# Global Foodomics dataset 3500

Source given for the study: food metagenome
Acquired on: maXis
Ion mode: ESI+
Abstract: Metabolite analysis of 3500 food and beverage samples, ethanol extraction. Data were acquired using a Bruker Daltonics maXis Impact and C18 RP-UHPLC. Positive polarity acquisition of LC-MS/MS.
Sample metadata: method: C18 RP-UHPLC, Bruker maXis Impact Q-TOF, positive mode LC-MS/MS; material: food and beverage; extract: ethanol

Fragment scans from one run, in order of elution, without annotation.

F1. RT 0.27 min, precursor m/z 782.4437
80.948 11
138.906 7
166.084 8
196.865 29
198.862 26
200.858 9
254.824 70
256.821 100
258.819 41
260.817 6
312.781 20
314.780 38
316.777 23
318.777 6
370.742 21
372.738 41
374.735 38
376.733 13
428.700 17
430.698 50
432.694 52
434.692 20
486.659 6
488.655 29
490.654 32
546.616 16
548.611 25
550.608 15
552.606 7
604.579 6
606.573 11
608.567 12
664.532 8
666.532 6
780.448 7
782.444 6

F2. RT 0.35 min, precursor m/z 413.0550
86.097 3
129.101 5
136.077 9
144.102 8
152.055 4
153.997 4
156.078 4
165.054 11
166.060 3
174.010 4
179.093 3
182.081 10
184.981 4
185.042 3
203.052 19
204.061 6
205.059 3
226.044 10
231.084 100
232.088 13
233.063 10
251.000 35
252.002 5
263.103 3
268.130 3
276.096 3
281.076 4
282.142 3
283.141 3
284.071 3
411.228 4
413.055 39

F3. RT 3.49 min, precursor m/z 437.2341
145.029 1
146.035 1
151.039 4
152.041 1
213.123 1
218.081 1
263.072 2
265.087 4
266.088 1
290.082 3
291.066 8
292.071 1
293.080 1
320.128 2
321.132 1
322.143 1
347.136 1
348.123 20
349.126 4
350.133 1
362.141 1
365.147 1
418.207 1
419.196 4
420.200 1
437.235 100

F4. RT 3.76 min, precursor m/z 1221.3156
129.055 3
147.065 3
303.050 100
304.053 15
305.055 2
465.104 21
466.107 5
611.161 5

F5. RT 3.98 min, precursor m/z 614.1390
85.027 4
136.077 4
147.045 8
287.055 70
288.053 10
303.050 100
304.051 27
305.057 8
308.026 15
309.035 18
326.070 6
331.100 62
332.105 7
361.025 5
379.038 10
468.214 4
487.061 6
505.070 5

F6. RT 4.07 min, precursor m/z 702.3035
105.033 36
106.034 5
127.038 11
145.051 4
183.147 3
231.066 3
249.076 6
265.082 6
267.086 14
347.135 5
348.125 13
365.149 4
392.973 34
393.981 5
394.975 5
418.216 6
419.208 9
436.224 66
437.226 19
438.235 5
685.301 4
702.303 100

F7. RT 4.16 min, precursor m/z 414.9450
84.079 16
86.098 17
120.081 10
129.052 8
129.102 100
136.074 36
183.150 26
225.122 7
229.157 8
280.137 7
292.164 8
295.100 11
322.199 7

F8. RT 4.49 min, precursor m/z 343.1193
137.058 28
145.064 16
175.074 10
183.137 49
195.079 8
201.056 18
205.066 27
214.060 12
221.063 7
222.065 16
223.066 9
233.060 23
237.090 37
242.057 49
249.055 8
250.060 29
251.070 8
257.081 29
265.086 41
266.090 12
267.064 11
278.062 12
282.090 9
283.097 9
285.077 100
286.078 23
292.070 14
293.079 26
294.084 8
295.054 8
297.112 8
307.092 18
310.083 20
325.108 20
326.111 7
343.119 24

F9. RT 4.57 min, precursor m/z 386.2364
142.032 6
143.043 5
213.067 11
215.078 5
303.052 8
308.085 8
365.024 22
377.022 10
384.226 11
386.236 100

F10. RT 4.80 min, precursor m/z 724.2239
85.029 2
299.055 100
300.059 17
301.061 2
416.113 94
417.116 25
418.119 3

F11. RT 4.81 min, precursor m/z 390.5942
107.085 4
120.067 5
141.065 3
150.041 4
227.071 8
229.081 4
237.090 5
238.066 4
239.069 21
241.086 4
249.092 12
251.126 4
253.121 4
256.076 6
259.096 52
260.097 10
263.109 10
269.115 4
271.095 100
272.100 16
281.118 70
282.121 10
291.139 8
295.132 5
299.052 5
300.135 4
313.143 100
314.145 23
315.152 5
323.163 4
331.152 5
355.191 11
373.195 3

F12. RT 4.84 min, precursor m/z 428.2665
97.099 2
136.063 15
147.047 2
177.109 2
188.090 2
240.090 2
242.143 2
258.171 7
259.176 2
297.171 2
425.248 13
426.259 8
428.266 100

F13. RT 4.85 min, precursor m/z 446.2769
136.061 45
137.064 3
147.045 2
151.112 2
152.056 4
177.128 2
285.114 2
293.206 3
311.127 2
429.268 2
444.263 5
446.277 100

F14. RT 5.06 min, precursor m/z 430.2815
136.062 14
218.139 2
247.059 3
260.191 2
283.099 2
290.162 2
351.119 3
428.262 2
430.282 100

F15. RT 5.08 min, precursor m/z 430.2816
107.084 2
111.043 3
136.062 15
187.096 2
218.141 2
244.154 3
260.187 3
281.117 3
283.098 8
284.092 2
290.160 3
309.112 4
323.126 3
325.108 3
351.124 16
352.128 2
428.271 2
430.282 100

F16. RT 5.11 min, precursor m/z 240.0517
74.005 10
79.055 5
103.055 12
105.040 5
105.070 100
106.073 8
107.992 12
115.053 30
123.027 6
133.064 49
135.990 6
240.051 7

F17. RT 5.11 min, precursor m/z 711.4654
349.204 4
351.217 15
352.206 2
367.180 3
383.187 10
384.190 3
385.191 3
415.155 3
431.143 2
711.466 100

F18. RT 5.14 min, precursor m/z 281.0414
90.967 55
91.970 3
92.962 8
132.044 7
133.046 2
146.061 7
147.059 7
171.055 4
174.055 4
175.056 83
176.056 8
178.029 3
190.074 100
191.074 9
199.049 2
200.052 3
205.075 26
206.050 3
206.078 4
208.045 14
218.013 6
232.031 7
233.039 45
233.072 15
234.077 6
251.080 7

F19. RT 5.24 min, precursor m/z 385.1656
133.027 10
137.060 9
147.045 18
149.059 20
177.091 9
225.092 17
234.070 25
249.091 42
250.097 8
252.081 8
253.085 18
262.065 12
266.093 14
267.103 15
269.116 14
270.086 12
271.097 81
272.101 10
276.079 17
277.086 100
278.091 27
279.066 10
279.099 13
281.117 31
285.113 16
291.102 46
292.105 7
294.089 19
295.094 16
297.113 7
309.112 96
310.112 13
311.125 9
327.122 44
328.122 9
329.137 22

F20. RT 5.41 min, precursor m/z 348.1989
119.085 3
127.044 6
150.037 3
151.115 2
154.070 3
156.101 2
164.052 2
165.057 2
166.068 3
180.084 2
204.087 3
218.100 4
242.118 5
317.158 2
318.153 3
348.200 100

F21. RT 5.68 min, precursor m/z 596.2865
135.043 23
153.055 28
165.056 18
167.068 84
191.070 27
209.076 26
221.081 24
267.101 40
269.080 21
285.111 35
287.056 19
295.133 52
296.133 20
297.148 18
309.148 46
311.128 60
312.134 26
313.144 62
327.125 67
327.162 25
329.139 17
353.174 30
355.139 17
367.151 20
370.175 21
417.135 26
454.235 33
463.176 23
479.203 38
515.205 20
516.210 19
521.218 28
561.248 100
562.252 46
563.254 18
594.367 24

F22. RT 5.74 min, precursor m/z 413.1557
136.062 4
146.104 4
159.012 4
253.108 4
287.103 4
298.082 5
308.117 4
313.106 100
314.111 24
315.111 5
322.125 4
355.116 29
356.123 10
378.157 12
396.156 4
411.248 5

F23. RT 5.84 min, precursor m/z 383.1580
229.106 27
230.117 14
231.122 9
242.091 24
243.090 5
252.073 7
270.088 5
275.123 8
283.099 13
293.068 5
325.109 5
347.183 100
348.185 20
349.166 5
349.198 8
383.161 48

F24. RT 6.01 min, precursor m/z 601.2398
349.185 2
454.225 2
529.174 2
599.225 15
601.240 100

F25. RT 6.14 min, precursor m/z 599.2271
333.205 5
336.096 6
349.102 17
376.131 32
377.134 10
397.164 6
398.173 6
399.173 5
407.146 60
408.151 20
599.226 100

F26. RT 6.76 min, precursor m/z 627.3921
299.204 2
315.164 27
316.168 3
317.207 10
333.174 100
334.177 25
335.182 5
335.218 30
336.222 5
337.235 2
351.184 89
352.188 18
353.197 2
369.193 4
624.033 27
625.029 4
625.235 3

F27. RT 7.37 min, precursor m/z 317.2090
149.063 13
317.208 100

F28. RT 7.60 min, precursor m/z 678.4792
85.103 4
89.060 5
133.083 11
177.112 8
184.073 100
185.077 6
247.205 19
291.234 14
535.305 3
661.456 9
678.481 7

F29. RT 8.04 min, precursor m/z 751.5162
184.077 6
751.518 100

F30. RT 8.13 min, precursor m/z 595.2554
507.225 3
535.232 20
536.235 7
537.227 3
567.254 6
568.252 4
593.242 3
595.257 100

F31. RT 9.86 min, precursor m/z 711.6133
95.085 4
109.101 4
123.117 3
137.129 4
155.143 4
184.072 8
239.235 5
263.238 6
265.252 3
304.260 3
306.284 4
313.274 6
337.273 3
409.332 17
410.337 3
411.346 33
412.354 8
437.363 8
439.378 15
440.384 3
575.504 100
576.509 5
577.515 6
578.521 5
605.557 10
606.570 5

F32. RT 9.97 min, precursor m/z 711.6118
109.100 9
149.135 4
184.074 18
265.247 7
304.261 4
306.279 6
337.271 4
409.332 43
410.334 8
411.346 69
412.353 14
437.356 9
439.382 19
465.393 6
467.412 7
478.337 4
563.505 6
575.506 100
576.507 6
577.513 10
578.529 4
605.550 15
606.550 11
607.554 4
621.548 5
693.605 4
709.540 4

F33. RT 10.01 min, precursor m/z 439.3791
186.222 100
437.242 97

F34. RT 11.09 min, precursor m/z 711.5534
184.073 6
337.165 4
383.318 3
407.317 10
409.332 12
429.302 4
431.311 6
549.487 3
575.500 4
601.522 5
623.505 6
711.554 100

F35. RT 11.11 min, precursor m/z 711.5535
184.072 6
381.296 2
407.316 12
408.316 3
409.330 10
410.336 3
429.294 6
430.317 2
431.304 3
432.321 2
549.488 4
575.511 2
601.518 6
602.524 3
623.498 3
624.502 3
711.553 100

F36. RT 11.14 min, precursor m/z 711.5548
109.103 1
121.100 2
161.129 2
184.072 7
263.236 2
265.251 1
407.317 7
408.321 5
409.333 10
429.295 8
430.301 2
431.314 6
432.320 2
433.331 1
601.520 7
602.527 3
623.502 5
711.555 100

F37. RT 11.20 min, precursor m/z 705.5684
155.063 4
184.032 4
184.073 100
185.080 7
265.252 4
313.273 3
355.286 7
407.318 10
409.335 9
410.329 3
411.342 6
449.316 6
551.509 4
552.509 5
573.466 3
601.520 7
647.523 3
703.548 5
705.565 39

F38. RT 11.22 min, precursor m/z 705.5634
95.085 6
155.064 4
184.035 4
184.073 100
185.075 6
239.236 8
265.180 4
265.254 5
327.254 4
355.283 9
383.320 5
407.313 10
409.337 13
449.321 13
450.334 4
551.504 21
552.501 6
573.486 11
574.485 6
601.528 5
647.524 8
703.554 8
705.566 97

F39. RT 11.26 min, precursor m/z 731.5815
109.100 5
146.984 8
155.068 10
184.073 53
185.072 5
239.240 5
355.282 9
407.321 7
449.336 6
475.341 10
577.509 15
578.544 6
599.494 9
600.507 8
728.458 6
728.519 7
729.560 14
731.580 100

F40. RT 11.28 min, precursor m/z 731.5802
109.102 5
146.983 4
155.069 6
184.074 39
185.076 7
355.289 7
381.302 8
382.304 4
383.305 4
407.320 4
449.320 8
450.349 4
475.342 10
577.512 10
578.515 6
599.500 12
600.509 4
728.459 4
729.558 7
731.581 100
